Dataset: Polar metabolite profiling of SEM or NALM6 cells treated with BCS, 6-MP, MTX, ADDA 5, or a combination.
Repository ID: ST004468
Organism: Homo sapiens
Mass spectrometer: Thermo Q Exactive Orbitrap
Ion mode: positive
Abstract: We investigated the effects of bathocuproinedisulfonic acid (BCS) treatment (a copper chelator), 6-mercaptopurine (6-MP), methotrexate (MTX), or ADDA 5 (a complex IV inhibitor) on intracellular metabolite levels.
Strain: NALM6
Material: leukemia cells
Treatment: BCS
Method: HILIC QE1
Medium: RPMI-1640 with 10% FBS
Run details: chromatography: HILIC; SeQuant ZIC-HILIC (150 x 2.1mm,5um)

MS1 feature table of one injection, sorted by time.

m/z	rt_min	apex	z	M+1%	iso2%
120.069	6.04	1.2e5	-	-	-
420.318	6.04	7.1e4	-	-	-
387.103	6.07	7.9e5	-	-	-
358.124	6.07	7.1e5	-	-	-
454.054	6.07	6.2e5	-	-	-
271.092	6.07	5.9e5	-	-	-
245.076	6.07	5.3e5	-	-	-
361.123	6.07	4.6e5	-	-	-
344.108	6.07	3.9e5	-	-	-
289.103	6.07	3.8e5	-	-	-
347.108	6.07	3.7e5	-	-	-
380.091	6.07	3.3e5	-	-	-
228.050	6.07	3.0e5	-	-	-
286.103	6.07	2.7e5	-	-	-
124.063	6.07	2.7e5	-	-	-
433.108	6.07	2.5e5	-	-	-
325.064	6.07	2.3e5	-	-	-
343.113	6.07	2.3e5	-	-	-
328.077	6.07	2.3e5	-	-	-
187.107	6.07	2.2e5	-	-	-
85.028	6.07	2.2e5	-	-	-
424.080	6.07	2.0e5	-	-	-
186.039	6.07	2.0e5	-	-	-
391.134	6.07	1.9e5	-	-	-
241.081	6.07	1.9e5	-	-	-
298.053	6.07	1.7e5	-	-	-
315.118	6.07	1.7e5	-	-	-
143.045	6.07	1.7e5	-	-	-
341.097	6.07	1.7e5	-	-	-
399.102	6.07	1.7e5	-	-	-
371.108	6.07	1.6e5	-	-	-
272.076	6.07	1.4e5	-	-	-
248.112	6.07	1.3e5	-	-	-
116.104	6.07	1.3e5	-	-	-
217.118	6.07	1.3e5	-	-	-
356.108	6.07	1.2e5	-	-	-
227.102	6.07	1.2e5	-	-	-
256.081	6.07	1.1e5	-	-	-
255.061	6.07	1.1e5	-	-	-
409.085	6.07	1.1e5	-	-	-
84.064	6.07	1.1e5	-	-	-
538.004	6.09	8.9e5	1	26	-
84.044	6.09	8.4e5	-	-	-
306.081	6.09	6.3e5	-	-	-
127.050	6.09	6.0e5	-	-	-
258.060	6.09	5.6e5	-	-	-
277.102	6.09	5.0e5	-	-	-
259.092	6.09	4.6e5	-	-	-
452.075	6.09	4.6e5	1	25	-
103.039	6.09	4.2e5	-	-	-
415.097	6.09	2.6e5	-	-	-
317.097	6.09	2.6e5	-	-	-
419.129	6.09	2.0e5	-	-	-
329.097	6.09	1.9e5	-	-	-
403.080	6.09	1.9e5	-	-	-
375.103	6.09	1.8e5	-	-	-
474.063	6.09	1.7e5	-	-	-
524.042	6.09	1.6e5	-	-	-
332.097	6.09	1.5e5	-	-	-
389.118	6.09	1.5e5	-	-	-
786.162	6.09	1.4e5	-	-	-
285.071	6.09	1.4e5	-	-	-
367.059	6.09	1.3e5	-	-	-
225.086	6.09	1.2e5	-	-	-
253.081	6.09	9.5e4	-	-	-
244.093	6.09	9.2e4	-	-	-
124.099	6.12	5.6e5	-	-	-
116.066	6.12	4.6e5	-	-	-
124.049	6.12	4.1e5	-	-	-
116.074	6.12	4.0e5	-	-	-
161.092	6.12	3.5e5	-	-	-
75.075	6.12	3.1e5	-	-	-
121.081	6.12	2.4e5	-	-	-
227.066	6.12	1.8e5	-	-	-
157.097	6.12	1.8e5	-	-	-
302.098	6.12	1.7e5	-	-	-
279.058	6.12	1.6e5	-	-	-
561.072	6.12	1.4e5	-	-	-
372.139	6.12	1.3e5	-	-	-
245.113	6.12	1.3e5	-	-	-
116.077	6.12	1.2e5	-	-	-
373.123	6.12	1.0e5	-	-	-
316.066	6.15	5.2e5	-	-	-
124.094	6.15	4.1e5	-	-	-
199.071	6.15	3.0e5	-	-	-
244.081	6.15	2.5e5	-	-	-
215.055	6.15	2.4e5	-	-	-
228.061	6.15	1.8e5	-	-	-
146.081	6.15	1.5e5	-	-	-
772.066	6.15	1.5e5	-	-	-
118.050	6.15	1.4e5	-	-	-
357.092	6.15	1.3e5	-	-	-
378.139	6.17	8.9e5	1	14	-
115.039	6.17	4.3e5	-	-	-
82.052	6.17	4.1e5	-	-	-
233.065	6.17	3.5e5	-	-	-
229.154	6.17	3.4e5	-	-	-
116.067	6.17	3.2e5	-	-	-
319.065	6.17	3.2e5	-	-	-
382.134	6.17	2.7e5	-	-	-
